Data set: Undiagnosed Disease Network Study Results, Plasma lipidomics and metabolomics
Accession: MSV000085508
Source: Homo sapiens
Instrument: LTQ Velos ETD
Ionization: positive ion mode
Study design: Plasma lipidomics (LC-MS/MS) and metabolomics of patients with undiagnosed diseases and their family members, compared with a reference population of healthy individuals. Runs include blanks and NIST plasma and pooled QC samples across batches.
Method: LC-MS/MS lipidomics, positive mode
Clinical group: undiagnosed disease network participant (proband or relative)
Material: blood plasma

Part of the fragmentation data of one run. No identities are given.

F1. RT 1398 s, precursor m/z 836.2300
#Peak m/z | Intensity
652.599 | 100.0
357.067 | 55.1
776.590 | 45.6
221.084 | 37.5
355.069 | 34.6
653.602 | 30.1
281.050 | 29.4
356.070 | 28.2
283.048 | 26.7
149.044 | 23.8
358.067 | 23.1
282.051 | 20.4
223.080 | 19.5
343.014 | 18.2

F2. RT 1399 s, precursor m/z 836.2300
#Peak m/z | Intensity
776.518 | 100.0
357.044 | 81.3
777.535 | 50.9
356.050 | 36.9
355.048 | 32.5
358.026 | 26.2
359.004 | 22.7
283.047 | 16.6
281.107 | 12.4
505.099 | 11.0
282.034 | 10.1
431.034 | 9.5
506.065 | 7.5
268.946 | 7.5

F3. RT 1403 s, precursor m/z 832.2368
#Peak m/z | Intensity
355.069 | 100.0
281.051 | 54.5
221.084 | 50.4
341.017 | 30.7
149.045 | 24.9
415.036 | 23.3
299.061 | 22.8
147.065 | 16.0
266.999 | 15.1
285.009 | 14.0
225.042 | 13.8
359.028 | 13.7
400.984 | 13.5
207.032 | 10.0

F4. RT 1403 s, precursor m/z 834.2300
#Peak m/z | Intensity
355.069 | 100.0
281.050 | 76.0
221.084 | 69.9
357.067 | 69.4
356.070 | 57.3
149.044 | 46.9
282.051 | 30.9
341.017 | 30.0
147.065 | 29.0
299.061 | 27.6
283.048 | 24.3
417.033 | 21.8
343.015 | 20.9
415.036 | 20.1

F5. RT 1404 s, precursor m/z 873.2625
#Peak m/z | Intensity
814.589 | 100.0
812.763 | 93.3
813.599 | 79.1
748.612 | 22.1
473.470 | 20.9
824.618 | 18.7
856.192 | 17.3
811.623 | 16.2
689.650 | 12.7
576.553 | 12.2
337.367 | 9.9
797.869 | 8.7
854.602 | 8.4
540.246 | 6.9

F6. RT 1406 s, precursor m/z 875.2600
#Peak m/z | Intensity
815.459 | 100.0
816.618 | 60.3
184.056 | 9.0
825.630 | 6.8
750.587 | 6.0
691.467 | 5.2
846.058 | 5.2
857.466 | 4.6
670.623 | 4.2
577.713 | 3.5
780.542 | 3.5
835.617 | 3.4
575.627 | 2.8
824.718 | 2.6

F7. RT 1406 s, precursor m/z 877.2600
#Peak m/z | Intensity
184.129 | 100.0
817.569 | 22.9
818.487 | 6.0
184.942 | 5.1
820.541 | 4.1
819.894 | 3.8
526.500 | 3.4
750.807 | 3.2
797.774 | 3.1
851.369 | 2.9
542.341 | 2.8
859.833 | 2.4
693.651 | 2.3
566.664 | 2.3

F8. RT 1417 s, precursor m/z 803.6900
#Peak m/z | Intensity
184.049 | 100.0
185.002 | 22.0
785.642 | 11.8
784.678 | 7.3
186.009 | 4.6

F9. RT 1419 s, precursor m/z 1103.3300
#Peak m/z | Intensity
237.079 | 100.0
238.079 | 34.1
239.075 | 20.4
207.068 | 6.4
223.063 | 6.1
311.096 | 5.5
163.060 | 4.6
312.097 | 3.3
240.078 | 3.1
281.052 | 2.3
208.068 | 2.3
225.043 | 2.1
221.083 | 1.6
149.045 | 1.6

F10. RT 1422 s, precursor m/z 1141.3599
#Peak m/z | Intensity
900.692 | 100.0
1100.500 | 76.4
809.045 | 72.8
1053.014 | 71.4
721.468 | 42.8
1103.554 | 38.7
927.793 | 34.3
964.908 | 31.9
891.073 | 31.8
901.593 | 31.0
1109.711 | 28.9
1123.478 | 27.9
1081.649 | 22.8
831.745 | 19.0

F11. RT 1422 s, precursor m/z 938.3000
#Peak m/z | Intensity
237.079 | 100.0
238.079 | 25.6
239.075 | 20.1
311.097 | 4.2
221.084 | 3.9
207.069 | 3.5
223.064 | 3.2
163.060 | 2.6
312.098 | 2.1
313.095 | 1.5
281.050 | 1.4
207.031 | 1.4
225.042 | 1.3
355.069 | 1.1

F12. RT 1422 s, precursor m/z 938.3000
#Peak m/z | Intensity
237.001 | 100.0
238.035 | 27.4
239.002 | 25.6
311.079 | 10.3
371.020 | 8.6
206.970 | 6.5
355.100 | 6.4
312.061 | 4.9
372.957 | 4.7
313.080 | 4.7
385.005 | 4.6
371.979 | 4.5
341.078 | 4.2
357.050 | 4.1

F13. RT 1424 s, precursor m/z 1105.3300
#Peak m/z | Intensity
237.079 | 100.0
238.079 | 50.0
239.075 | 48.7
240.077 | 13.4
163.060 | 6.2
207.068 | 5.8
223.064 | 5.6
311.097 | 3.9
313.093 | 3.6
225.057 | 3.2
312.096 | 2.9
209.065 | 2.8
208.068 | 2.4
281.050 | 2.3

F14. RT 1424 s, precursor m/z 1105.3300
#Peak m/z | Intensity
1056.126 | 100.0
1054.605 | 4.0
237.177 | 3.6
834.245 | 3.4
239.108 | 2.7
238.060 | 2.3
832.243 | 1.9
1056.862 | 1.8
833.195 | 1.8
1041.993 | 1.3

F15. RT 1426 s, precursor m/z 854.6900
#Peak m/z | Intensity
183.984 | 100.0
184.985 | 7.5
795.574 | 4.6
794.470 | 3.8
592.491 | 1.8
186.039 | 1.6
671.662 | 1.4

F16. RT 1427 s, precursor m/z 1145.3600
#Peak m/z | Intensity
1056.949 | 100.0
1060.720 | 74.1
1087.640 | 32.8
922.967 | 29.9
810.857 | 29.0
1100.853 | 24.2
669.179 | 23.7
1086.435 | 22.3
1113.526 | 18.1
963.041 | 16.8
1013.270 | 15.9
659.909 | 15.1
1055.553 | 14.7
923.859 | 14.6

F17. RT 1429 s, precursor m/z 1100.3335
#Peak m/z | Intensity
1051.232 | 100.0
1050.578 | 30.0
237.026 | 11.2
829.216 | 9.2
607.102 | 3.5
311.064 | 2.8
755.148 | 2.7
828.379 | 2.5
1049.253 | 1.9
533.162 | 1.5
681.220 | 1.3
385.014 | 1.2
355.063 | 1.1
1036.984 | 1.1

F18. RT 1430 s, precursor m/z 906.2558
#Peak m/z | Intensity
355.069 | 100.0
341.017 | 99.3
221.084 | 77.8
281.051 | 64.0
359.028 | 43.8
149.045 | 37.1
429.088 | 34.3
184.073 | 27.4
225.042 | 26.9
299.061 | 24.4
147.065 | 22.8
400.984 | 22.2
266.999 | 20.8
207.032 | 20.6

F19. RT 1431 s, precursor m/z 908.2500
#Peak m/z | Intensity
221.084 | 100.0
341.017 | 98.5
355.069 | 98.1
281.051 | 75.7
149.045 | 57.9
357.067 | 54.5
343.015 | 51.6
356.070 | 44.9
342.018 | 44.0
359.028 | 39.4
225.042 | 38.1
147.065 | 33.3
299.061 | 28.5
207.032 | 26.9

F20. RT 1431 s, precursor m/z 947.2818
#Peak m/z | Intensity
911.533 | 100.0
888.578 | 60.8
889.568 | 54.8
897.536 | 46.3
887.302 | 44.5
928.808 | 30.1
929.653 | 25.9
883.619 | 22.9
862.512 | 17.6
837.612 | 17.2
861.638 | 17.2
930.537 | 15.5
708.680 | 13.7
838.691 | 13.4

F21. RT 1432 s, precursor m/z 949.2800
#Peak m/z | Intensity
930.656 | 100.0
912.720 | 93.4
890.041 | 90.5
898.574 | 81.3
913.609 | 63.8
863.660 | 62.8
933.220 | 61.2
911.766 | 57.1
852.821 | 55.7
864.840 | 55.6
803.842 | 53.5
897.844 | 47.1
837.715 | 45.0
890.747 | 44.7

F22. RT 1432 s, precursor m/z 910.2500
#Peak m/z | Intensity
221.084 | 100.0
343.014 | 99.2
357.067 | 96.8
355.069 | 77.3
149.044 | 74.4
281.050 | 65.6
341.017 | 64.8
342.017 | 57.3
356.070 | 55.9
223.080 | 50.4
283.047 | 49.3
147.065 | 44.9
361.026 | 44.4
225.042 | 41.1

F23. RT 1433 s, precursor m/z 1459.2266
#Peak m/z | Intensity
1337.123 | 100.0
1249.007 | 29.3
1352.926 | 25.0
1335.902 | 24.9
1233.023 | 24.4
1411.788 | 23.1
1411.039 | 22.9
1248.077 | 22.4
1323.000 | 21.2
1397.938 | 20.9
1425.193 | 18.3
756.333 | 14.3
1371.588 | 14.1
1012.960 | 13.6

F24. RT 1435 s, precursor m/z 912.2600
#Peak m/z | Intensity
343.014 | 100.0
357.068 | 78.8
221.084 | 77.6
897.184 | 62.8
283.046 | 58.7
896.187 | 57.6
344.014 | 54.7
358.067 | 54.7
149.045 | 51.4
356.069 | 50.3
345.008 | 49.8
222.087 | 48.6
225.042 | 47.4
223.080 | 44.5

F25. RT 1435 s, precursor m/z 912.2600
#Peak m/z | Intensity
431.066 | 100.0
433.050 | 82.0
432.065 | 74.5
357.064 | 52.0
430.103 | 35.9
359.056 | 33.0
358.078 | 32.7
434.027 | 27.3
343.019 | 26.6
356.085 | 26.6
429.054 | 21.9
355.066 | 19.5
344.009 | 18.1
345.011 | 14.1

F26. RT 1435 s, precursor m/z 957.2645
#Peak m/z | Intensity
264.268 | 100.0
252.268 | 11.6
282.278 | 11.1
265.271 | 9.4
632.633 | 6.0
616.638 | 5.7
614.623 | 3.7
368.388 | 2.9
602.620 | 2.4
633.632 | 1.5
617.651 | 1.3
253.270 | 1.2
283.281 | 1.1
266.283 | 1.1

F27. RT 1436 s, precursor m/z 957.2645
#Peak m/z | Intensity
632.588 | 100.0
614.589 | 95.5
264.223 | 79.4
615.546 | 32.6
633.694 | 29.2
837.695 | 18.6
616.716 | 18.1
838.632 | 17.8
265.241 | 15.1
602.555 | 7.9
794.732 | 6.8
617.675 | 5.8
910.796 | 5.6
839.684 | 4.9

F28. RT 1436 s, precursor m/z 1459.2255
#Peak m/z | Intensity
1336.026 | 100.0
1409.947 | 40.8
1322.052 | 33.2
1247.984 | 32.2
1424.034 | 30.1
1352.075 | 28.9
1335.368 | 27.6
1233.996 | 17.0
1425.996 | 11.6
1261.927 | 8.9
1247.201 | 7.6
1160.004 | 6.8
1321.286 | 6.1
1441.424 | 4.2

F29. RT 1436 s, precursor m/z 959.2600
#Peak m/z | Intensity
899.596 | 100.0
615.551 | 83.8
941.706 | 73.5
634.507 | 72.9
900.710 | 72.9
940.854 | 72.1
633.314 | 67.4
264.188 | 63.3
616.629 | 63.0
838.542 | 36.8
265.267 | 34.0
839.742 | 33.4
617.730 | 31.8
618.595 | 26.0

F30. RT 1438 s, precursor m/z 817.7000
#Peak m/z | Intensity
183.986 | 100.0
184.996 | 26.5
799.607 | 17.2
186.076 | 8.2
798.736 | 2.5

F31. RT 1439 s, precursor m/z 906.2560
#Peak m/z | Intensity
355.069 | 100.0
341.017 | 92.7
221.084 | 75.6
281.050 | 55.9
359.028 | 42.2
149.044 | 33.0
429.088 | 31.3
225.042 | 27.0
299.061 | 25.1
207.032 | 20.0
400.984 | 19.7
147.065 | 19.5
266.999 | 18.8
415.035 | 18.7

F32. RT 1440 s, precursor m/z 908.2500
#Peak m/z | Intensity
355.069 | 100.0
221.084 | 98.0
341.017 | 89.4
281.051 | 64.4
149.044 | 55.5
357.067 | 47.9
343.015 | 45.4
356.069 | 42.9
342.018 | 40.8
359.028 | 38.7
147.065 | 34.9
225.042 | 33.3
299.060 | 27.0
429.087 | 24.6

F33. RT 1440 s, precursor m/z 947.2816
#Peak m/z | Intensity
815.711 | 100.0
929.452 | 33.7
930.717 | 27.4
910.799 | 11.9
820.789 | 11.5
531.724 | 10.9
926.529 | 9.0
885.130 | 8.2
906.778 | 6.9
645.411 | 6.7
601.498 | 4.9
221.132 | 3.2

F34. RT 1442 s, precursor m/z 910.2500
#Peak m/z | Intensity
221.084 | 100.0
343.015 | 90.7
357.066 | 80.9
341.017 | 54.2
355.069 | 51.8
356.071 | 49.6
281.051 | 49.2
149.044 | 47.0
342.017 | 43.5
283.048 | 42.9
223.079 | 39.3
225.042 | 33.4
147.065 | 31.9
358.068 | 28.6

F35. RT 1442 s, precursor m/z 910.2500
#Peak m/z | Intensity
431.033 | 100.0
430.034 | 51.3
432.059 | 46.5
357.015 | 44.8
433.078 | 38.1
355.998 | 30.4
429.043 | 29.0
355.007 | 25.1
341.084 | 24.7
342.998 | 24.0
358.092 | 22.8
281.094 | 12.8
342.121 | 12.5
283.072 | 12.4

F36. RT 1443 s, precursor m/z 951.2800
#Peak m/z | Intensity
595.844 | 100.0
915.614 | 88.0
729.970 | 87.7
475.051 | 86.5
535.048 | 69.9
238.270 | 67.9
942.010 | 62.8
936.712 | 61.6
838.574 | 55.0
536.039 | 54.3
933.981 | 53.9
907.811 | 53.1
862.805 | 53.1
837.627 | 53.0

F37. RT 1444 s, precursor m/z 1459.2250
#Peak m/z | Intensity
1411.078 | 100.0
1337.050 | 96.7
1323.155 | 82.7
1248.872 | 54.9
1234.965 | 47.6
1426.993 | 38.4
1353.181 | 29.3
1410.164 | 20.9
1322.359 | 20.6
1443.150 | 18.3
1161.015 | 18.1
1233.843 | 16.9
1335.535 | 15.3
1372.155 | 14.9

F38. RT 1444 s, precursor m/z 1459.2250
#Peak m/z | Intensity
1336.043 | 100.0
1322.015 | 61.5
1409.988 | 53.4
1233.924 | 29.8
1247.943 | 29.3
1352.109 | 23.0
1335.339 | 21.7
1424.123 | 16.0
1426.177 | 10.8
1159.939 | 10.8
1425.504 | 10.0
1321.086 | 8.9
1262.036 | 8.8
1246.933 | 7.3

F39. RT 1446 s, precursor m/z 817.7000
#Peak m/z | Intensity
184.008 | 100.0
185.058 | 32.4
799.617 | 23.5
186.048 | 9.2

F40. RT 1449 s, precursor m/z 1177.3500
#Peak m/z | Intensity
237.079 | 100.0
238.079 | 34.3
239.075 | 20.0
223.064 | 8.1
207.069 | 6.9
163.060 | 6.4
311.095 | 5.2
240.075 | 4.4
208.068 | 3.7
221.080 | 3.3
671.681 | 2.8
755.807 | 2.8
333.740 | 2.7
498.772 | 2.7

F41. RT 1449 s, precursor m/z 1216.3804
#Peak m/z | Intensity
966.820 | 100.0
1173.555 | 92.0
1129.653 | 64.8
1041.200 | 53.2
865.337 | 51.8
1200.541 | 47.3
1158.779 | 46.2
1177.747 | 45.2
951.044 | 39.6
587.608 | 39.0
724.818 | 35.4
1189.648 | 34.0
936.969 | 33.3
1101.680 | 30.6

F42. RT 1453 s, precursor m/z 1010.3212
#Peak m/z | Intensity
237.042 | 100.0
238.022 | 31.6
311.115 | 14.6
355.048 | 8.2
371.124 | 8.1
312.194 | 6.6
429.117 | 5.1
372.202 | 4.2
385.151 | 3.9
266.992 | 3.8
281.119 | 3.7
534.189 | 3.4
356.101 | 3.3
386.105 | 3.3

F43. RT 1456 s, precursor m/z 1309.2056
#Peak m/z | Intensity
1276.924 | 100.0
1189.004 | 30.6
1293.005 | 10.6
1101.018 | 7.5
1115.035 | 6.0
1188.128 | 4.6
1026.959 | 2.5
1100.079 | 2.4
1203.012 | 1.5
1186.932 | 1.1
1114.157 | 1.1

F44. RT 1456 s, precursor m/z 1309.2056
#Peak m/z | Intensity
1275.981 | 100.0
1187.898 | 40.4
1292.038 | 12.8
1099.966 | 8.5
1114.035 | 5.3
1276.726 | 3.5
1026.089 | 2.7
1202.054 | 2.7
1099.085 | 2.0
1274.498 | 1.5
1188.529 | 1.1

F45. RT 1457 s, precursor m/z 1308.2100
#Peak m/z | Intensity
1274.870 | 100.0
1186.870 | 51.2
1290.862 | 19.4
1098.841 | 11.7
1112.874 | 8.5
1024.892 | 4.0
1275.651 | 3.6
1200.913 | 2.7
1273.644 | 2.2
1010.778 | 1.7

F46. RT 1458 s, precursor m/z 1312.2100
#Peak m/z | Intensity
1278.846 | 100.0
1190.872 | 33.4
1294.898 | 13.4
1189.980 | 6.5
1116.984 | 6.2
1102.880 | 5.7
1100.876 | 2.8
1188.923 | 2.7
1102.032 | 2.6
1280.006 | 2.3
1028.074 | 1.8
1204.518 | 1.6
1192.093 | 1.5
1205.126 | 1.3

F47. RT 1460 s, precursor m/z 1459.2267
#Peak m/z | Intensity
1323.065 | 100.0
1337.204 | 46.7
1249.070 | 43.7
1410.971 | 41.4
1424.987 | 29.1
1235.060 | 24.9
1427.420 | 20.2
1396.056 | 19.9
1160.070 | 19.0
1247.391 | 15.4
1196.298 | 14.6
1284.396 | 11.9
803.984 | 10.8
1194.888 | 10.8

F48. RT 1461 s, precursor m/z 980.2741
#Peak m/z | Intensity
281.051 | 100.0
341.017 | 93.2
221.084 | 82.7
355.069 | 75.7
149.045 | 48.5
299.061 | 44.3
359.028 | 41.5
415.036 | 39.6
225.043 | 33.9
147.065 | 32.1
207.032 | 25.4
429.088 | 20.9
266.999 | 20.4
285.009 | 17.3

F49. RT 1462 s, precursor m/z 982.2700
#Peak m/z | Intensity
281.051 | 100.0
221.084 | 88.6
341.017 | 79.5
149.044 | 64.8
355.069 | 63.2
299.061 | 44.5
147.065 | 40.3
225.042 | 39.5
359.028 | 35.2
342.018 | 33.7
282.051 | 32.5
343.015 | 32.5
357.067 | 30.9
207.032 | 30.9

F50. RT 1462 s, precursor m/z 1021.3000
#Peak m/z | Intensity
962.804 | 100.0
743.697 | 85.8
961.406 | 57.8
640.627 | 36.4
719.147 | 35.9
939.763 | 35.1
980.664 | 33.8
964.577 | 33.2
881.538 | 32.7
986.740 | 32.3
898.814 | 28.7
838.415 | 28.1
919.580 | 23.4
1003.614 | 20.9

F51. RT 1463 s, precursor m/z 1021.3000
#Peak m/z | Intensity
936.612 | 100.0
935.366 | 93.7
905.635 | 90.5
962.441 | 61.7
985.332 | 50.7
1003.870 | 50.7
878.200 | 43.0
825.830 | 42.0
840.489 | 38.4
824.465 | 33.7
837.688 | 33.0
960.464 | 33.0
963.384 | 30.0
745.544 | 29.8

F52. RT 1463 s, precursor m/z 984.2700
#Peak m/z | Intensity
281.050 | 100.0
221.084 | 92.0
149.045 | 76.7
343.015 | 67.2
341.017 | 60.4
355.069 | 50.8
357.068 | 50.3
283.048 | 49.2
342.018 | 45.8
147.065 | 45.7
356.069 | 44.0
282.051 | 39.3
299.061 | 34.7
361.026 | 34.3

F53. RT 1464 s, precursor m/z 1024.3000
#Peak m/z | Intensity
937.078 | 100.0
964.964 | 77.2
996.357 | 31.9
942.409 | 24.3
890.697 | 24.3
862.912 | 16.4
974.529 | 14.4

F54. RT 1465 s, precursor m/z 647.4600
#Peak m/z | Intensity
441.253 | 100.0
591.356 | 32.1
385.311 | 11.5
347.160 | 7.8
535.311 | 2.5
291.103 | 2.0
479.254 | 1.7
329.149 | 1.6
423.190 | 1.3
189.127 | 1.2
442.251 | 1.1
403.163 | 1.1
147.038 | 1.0

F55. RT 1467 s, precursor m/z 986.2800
#Peak m/z | Intensity
431.031 | 100.0
283.023 | 87.7
433.018 | 78.8
432.030 | 73.3
507.056 | 64.8
506.061 | 56.8
281.984 | 55.7
280.984 | 54.9
505.088 | 52.4
357.041 | 51.9
284.028 | 41.7
342.988 | 40.4
430.031 | 34.1
358.034 | 31.4

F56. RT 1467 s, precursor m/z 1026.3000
#Peak m/z | Intensity
977.191 | 100.0
966.790 | 73.0
908.046 | 46.7
909.838 | 41.1
968.892 | 33.0
910.776 | 28.3
779.695 | 25.9
823.698 | 20.7
996.869 | 19.1
941.490 | 15.5
864.860 | 15.0
355.250 | 14.0
817.027 | 13.9
938.072 | 13.7

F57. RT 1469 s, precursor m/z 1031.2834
#Peak m/z | Intensity
999.891 | 100.0
947.635 | 51.2
428.319 | 46.5
983.584 | 43.6
838.718 | 40.6
973.755 | 29.5
542.501 | 29.0
723.439 | 28.4
986.456 | 27.7
1014.649 | 27.2
725.548 | 26.5
1007.537 | 25.3
402.323 | 24.8
995.509 | 23.3

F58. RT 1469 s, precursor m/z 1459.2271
#Peak m/z | Intensity
1427.073 | 100.0
1425.067 | 98.5
1337.079 | 85.7
1235.008 | 71.3
1058.891 | 37.6
1340.068 | 37.5
1372.805 | 35.6
1410.926 | 35.1
1323.070 | 28.2
1443.235 | 27.0
1335.892 | 26.9
1086.892 | 23.1
1410.193 | 21.9
1334.228 | 19.5

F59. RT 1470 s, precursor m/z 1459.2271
#Peak m/z | Intensity
1335.944 | 100.0
1423.886 | 51.8
1351.985 | 26.8
1247.864 | 26.1
1321.967 | 24.3
1410.033 | 18.0
1261.912 | 15.7
1335.029 | 10.2
1425.997 | 7.3
1246.818 | 7.3
1173.929 | 6.8
1321.050 | 5.0
1233.968 | 4.5
1441.963 | 4.4

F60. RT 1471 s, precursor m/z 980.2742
#Peak m/z | Intensity
281.050 | 100.0
341.017 | 95.8
221.084 | 90.2
355.069 | 75.0
149.044 | 51.0
299.061 | 45.5
359.028 | 41.6
415.035 | 39.9
225.042 | 37.0
147.065 | 33.0
207.032 | 25.6
285.009 | 21.2
429.088 | 19.8
266.998 | 18.9

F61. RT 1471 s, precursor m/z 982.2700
#Peak m/z | Intensity
281.050 | 100.0
221.084 | 82.0
341.017 | 73.5
355.069 | 60.8
149.045 | 57.3
225.042 | 42.6
147.065 | 35.0
299.061 | 34.8
343.015 | 29.1
342.019 | 28.5
415.035 | 26.3
282.052 | 26.0
283.046 | 24.3
359.027 | 21.4

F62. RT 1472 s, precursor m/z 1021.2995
#Peak m/z | Intensity
936.698 | 100.0
879.850 | 68.6
905.757 | 48.8
1011.449 | 46.8
727.550 | 36.6
1003.937 | 33.1
878.609 | 32.5
963.773 | 30.9
961.002 | 16.2
962.751 | 16.1
903.839 | 13.6
981.623 | 12.9
979.570 | 8.7
851.804 | 8.0

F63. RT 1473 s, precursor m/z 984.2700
#Peak m/z | Intensity
431.054 | 100.0
281.086 | 92.9
505.047 | 86.5
283.022 | 65.5
430.117 | 64.0
429.134 | 54.5
506.075 | 52.3
355.079 | 49.4
504.165 | 47.0
342.992 | 44.8
432.166 | 40.3
282.007 | 36.6
357.086 | 36.2
507.120 | 35.1

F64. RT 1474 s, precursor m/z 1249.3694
#Peak m/z | Intensity
237.079 | 100.0
238.080 | 20.0
239.075 | 10.6
207.068 | 8.2
223.063 | 6.3
311.098 | 6.2
163.060 | 4.7
225.041 | 3.2
149.044 | 3.0
281.050 | 2.9
207.032 | 2.4
221.082 | 2.1
299.061 | 1.7
341.018 | 1.6

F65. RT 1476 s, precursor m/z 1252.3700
#Peak m/z | Intensity
237.079 | 100.0
238.080 | 30.4
239.076 | 27.6
347.789 | 7.8
381.851 | 6.3
1015.605 | 6.1
545.346 | 6.1
212.760 | 5.8
512.485 | 5.7
182.787 | 5.7
1068.236 | 5.6
798.657 | 5.5
110.901 | 5.5
1191.797 | 5.5

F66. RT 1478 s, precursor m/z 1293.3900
#Peak m/z | Intensity
1208.189 | 100.0
1234.708 | 79.4
1235.644 | 56.1
832.941 | 56.0
731.440 | 54.5
1217.734 | 48.7
1256.042 | 32.7
1039.999 | 30.6
1236.838 | 30.2
1177.625 | 29.8
830.802 | 28.0
1261.927 | 27.9
1084.801 | 27.1
402.904 | 25.4

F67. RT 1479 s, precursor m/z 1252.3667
#Peak m/z | Intensity
1205.194 | 100.0
1204.490 | 22.9
1221.104 | 9.9
1203.437 | 5.6
981.238 | 4.4
983.195 | 4.2
1133.092 | 3.2
982.177 | 2.6
1220.445 | 2.4
1131.665 | 2.1
1236.938 | 2.1
907.108 | 1.9
1191.132 | 1.5
980.073 | 1.4

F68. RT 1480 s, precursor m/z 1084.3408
#Peak m/z | Intensity
237.012 | 100.0
238.038 | 29.2
311.078 | 18.7
355.028 | 10.4
312.106 | 10.0
356.009 | 7.7
459.113 | 7.3
371.032 | 7.1
446.121 | 6.3
429.083 | 6.0
445.158 | 5.7
682.143 | 5.7
266.988 | 5.5
340.993 | 5.0

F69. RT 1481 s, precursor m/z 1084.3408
#Peak m/z | Intensity
237.000 | 100.0
311.041 | 17.8
355.010 | 14.5
371.050 | 11.2
428.986 | 9.1
607.027 | 8.6
385.047 | 8.2
459.138 | 8.1
280.984 | 7.9
445.010 | 7.0
533.058 | 6.4
340.926 | 6.3
681.217 | 6.2
266.930 | 5.1

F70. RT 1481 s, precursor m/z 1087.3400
#Peak m/z | Intensity
237.079 | 100.0
238.079 | 36.5
239.075 | 23.9
207.068 | 5.9
223.063 | 5.3
311.097 | 4.2
221.084 | 3.4
240.077 | 3.1
163.060 | 2.7
225.043 | 2.5
207.031 | 2.5
149.044 | 2.3
281.050 | 2.2
312.097 | 2.0

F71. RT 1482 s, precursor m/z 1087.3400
#Peak m/z | Intensity
236.971 | 100.0
237.958 | 50.9
238.974 | 39.8
310.997 | 18.3
430.047 | 10.4
354.946 | 10.0
312.091 | 9.8
313.007 | 7.6
980.023 | 7.3
356.043 | 5.8
447.186 | 5.7
371.053 | 5.6
459.077 | 5.4
240.063 | 5.1

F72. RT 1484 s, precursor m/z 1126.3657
#Peak m/z | Intensity
1039.081 | 100.0
697.570 | 87.6
1109.718 | 74.2
1011.709 | 57.2
1042.696 | 45.8
944.673 | 37.7
917.442 | 37.4
1066.961 | 36.3
992.704 | 35.3
385.060 | 32.6
1041.631 | 31.8
783.423 | 31.7
951.028 | 30.4
1068.596 | 28.1

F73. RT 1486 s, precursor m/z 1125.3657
#Peak m/z | Intensity
1076.730 | 100.0
1108.596 | 83.4
1010.578 | 70.7
1066.514 | 67.9
1041.242 | 67.3
1107.534 | 59.3
1078.706 | 44.1
870.838 | 27.5
930.635 | 27.4
1041.843 | 24.1
995.774 | 23.9
1074.484 | 21.6
1078.019 | 21.1
1067.763 | 20.2

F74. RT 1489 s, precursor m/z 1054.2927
#Peak m/z | Intensity
221.084 | 100.0
281.051 | 93.6
355.069 | 89.2
341.017 | 68.7
149.045 | 55.4
356.070 | 45.2
299.061 | 43.5
225.042 | 38.4
147.065 | 35.0
282.051 | 33.0
342.018 | 32.5
415.036 | 29.7
207.032 | 28.8
359.028 | 27.8

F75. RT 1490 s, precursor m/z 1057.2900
#Peak m/z | Intensity
221.084 | 100.0
281.051 | 91.9
355.069 | 72.5
149.045 | 65.4
341.017 | 52.7
356.070 | 52.4
282.051 | 47.9
147.065 | 43.8
225.042 | 42.4
357.067 | 41.7
342.018 | 39.4
299.061 | 37.2
222.085 | 34.5
207.032 | 33.5

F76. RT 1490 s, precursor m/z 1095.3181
#Peak m/z | Intensity
1035.717 | 100.0
1078.900 | 91.8
786.461 | 44.0
1077.783 | 39.8
1014.904 | 37.9
696.700 | 35.5
430.347 | 34.5
862.619 | 32.5
1045.949 | 32.5
1038.239 | 30.0
1079.930 | 29.7
470.840 | 26.8
940.888 | 24.0
1049.550 | 23.3

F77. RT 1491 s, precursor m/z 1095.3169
#Peak m/z | Intensity
1058.747 | 100.0
1035.635 | 86.3
1075.730 | 85.9
1077.559 | 62.4
816.800 | 57.9
921.717 | 46.0
1072.523 | 38.5
878.677 | 38.1
1079.033 | 37.7
703.744 | 33.6
1056.932 | 29.9
1045.564 | 28.3
1010.631 | 23.9
501.577 | 20.0

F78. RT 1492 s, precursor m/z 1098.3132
#Peak m/z | Intensity
1075.736 | 100.0
1090.160 | 76.6
982.625 | 40.4
1051.111 | 37.8
1079.504 | 27.8
354.924 | 24.3
980.547 | 22.4
380.098 | 19.6
299.083 | 18.7
1039.125 | 15.6
642.684 | 13.9
781.440 | 13.6

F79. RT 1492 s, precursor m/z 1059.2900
#Peak m/z | Intensity
221.084 | 100.0
281.050 | 87.5
149.044 | 81.8
357.067 | 78.5
283.048 | 67.9
282.051 | 59.3
356.069 | 55.9
355.068 | 52.4
343.014 | 52.3
223.080 | 50.9
147.065 | 48.7
222.085 | 48.5
225.042 | 47.6
358.067 | 40.7

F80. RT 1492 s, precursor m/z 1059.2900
#Peak m/z | Intensity
357.068 | 100.0
356.082 | 72.8
355.077 | 67.7
358.073 | 61.3
431.096 | 49.4
283.055 | 47.4
281.045 | 43.2
506.088 | 35.5
432.078 | 35.3
430.082 | 30.1
505.085 | 29.7
282.073 | 28.7
359.063 | 25.3
343.047 | 21.3

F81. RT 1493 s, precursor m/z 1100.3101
#Peak m/z | Intensity
1081.496 | 100.0
735.440 | 65.7
1077.964 | 62.1
1082.443 | 45.9
1064.657 | 44.4
992.971 | 37.3
1016.083 | 36.6
1042.702 | 35.8
1012.960 | 33.4
1012.023 | 31.4
984.681 | 30.4
1070.784 | 29.8
1060.947 | 29.6
1051.189 | 29.2

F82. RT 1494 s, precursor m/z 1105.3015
#Peak m/z | Intensity
1075.812 | 100.0
1070.522 | 73.7
1045.946 | 61.8
760.902 | 60.7
1057.239 | 59.2
465.517 | 55.0
761.648 | 51.4
673.286 | 47.4
1025.537 | 45.3
973.291 | 38.8
1076.962 | 37.6
431.115 | 36.4
881.477 | 35.1
701.517 | 33.7

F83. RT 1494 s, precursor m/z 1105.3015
#Peak m/z | Intensity
987.643 | 100.0
1076.620 | 100.0
1045.550 | 92.5
1063.240 | 69.2
1087.719 | 66.2
760.401 | 61.4
1047.713 | 48.8
1074.786 | 48.5
989.076 | 46.7
1075.921 | 46.7
1055.885 | 44.6
973.877 | 36.2
673.487 | 35.8
1014.687 | 34.1

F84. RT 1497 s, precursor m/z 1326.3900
#Peak m/z | Intensity
1277.213 | 100.0
1276.346 | 20.9
1055.197 | 5.5
1054.249 | 2.9
1053.212 | 2.5
1275.014 | 1.7
1263.016 | 1.4
981.156 | 1.3
980.199 | 1.0

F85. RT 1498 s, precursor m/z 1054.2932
#Peak m/z | Intensity
221.084 | 100.0
281.051 | 96.3
355.069 | 82.9
341.017 | 66.5
149.044 | 50.7
299.060 | 40.6
356.069 | 39.2
225.042 | 37.2
282.051 | 35.1
147.065 | 33.9
359.028 | 29.9
415.035 | 29.6
342.018 | 29.2
285.009 | 28.6

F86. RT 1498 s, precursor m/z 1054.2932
#Peak m/z | Intensity
281.051 | 100.0
355.069 | 96.6
221.084 | 94.1
341.017 | 77.7
149.045 | 51.2
299.061 | 46.4
225.042 | 36.5
415.036 | 34.8
359.028 | 33.9
147.065 | 32.9
266.999 | 30.9
207.032 | 27.4
285.009 | 25.5
400.983 | 22.6

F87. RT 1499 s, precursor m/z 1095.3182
#Peak m/z | Intensity
1037.744 | 100.0
984.669 | 63.3
888.479 | 58.9
1066.478 | 50.3
851.701 | 40.7
902.630 | 40.3
486.465 | 38.5
1089.010 | 31.4
961.066 | 29.9
834.574 | 26.6
1038.896 | 24.6
894.488 | 22.5
1079.347 | 22.3
489.205 | 21.2

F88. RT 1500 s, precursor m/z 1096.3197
#Peak m/z | Intensity
1077.791 | 100.0
993.604 | 78.7
1078.806 | 74.8
1060.627 | 71.0
1075.706 | 58.2
980.431 | 44.6
797.541 | 43.3
905.206 | 42.2
756.489 | 30.4
1038.305 | 29.6
1080.444 | 28.5
1053.496 | 24.0
1061.486 | 21.9
1036.186 | 21.2

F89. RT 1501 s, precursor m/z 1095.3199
#Peak m/z | Intensity
1077.742 | 100.0
1075.952 | 93.3
1036.886 | 68.7
1074.831 | 67.1
1035.430 | 59.0
979.700 | 56.4
978.940 | 41.5
1013.911 | 35.3
588.371 | 25.7
813.669 | 25.4
815.641 | 21.2
663.448 | 21.1
766.556 | 21.0
283.355 | 20.2

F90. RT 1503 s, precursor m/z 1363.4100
#Peak m/z | Intensity
1344.700 | 100.0
1345.952 | 94.6
1302.658 | 78.9
980.745 | 53.0
612.870 | 46.9
1275.096 | 42.2
1311.681 | 40.2
1303.330 | 38.7
1186.925 | 34.1
1245.541 | 33.6
958.670 | 26.5
1327.324 | 24.1
1305.886 | 22.5
1016.291 | 21.2

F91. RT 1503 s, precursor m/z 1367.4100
#Peak m/z | Intensity
1278.941 | 100.0
1175.110 | 77.7
1365.878 | 68.2
1282.784 | 59.9
372.107 | 56.3
429.106 | 52.6
1283.851 | 49.5
1264.946 | 48.7
1327.777 | 48.2
1204.893 | 47.3
1354.404 | 44.4
520.297 | 43.8
371.139 | 41.7
1334.474 | 40.6
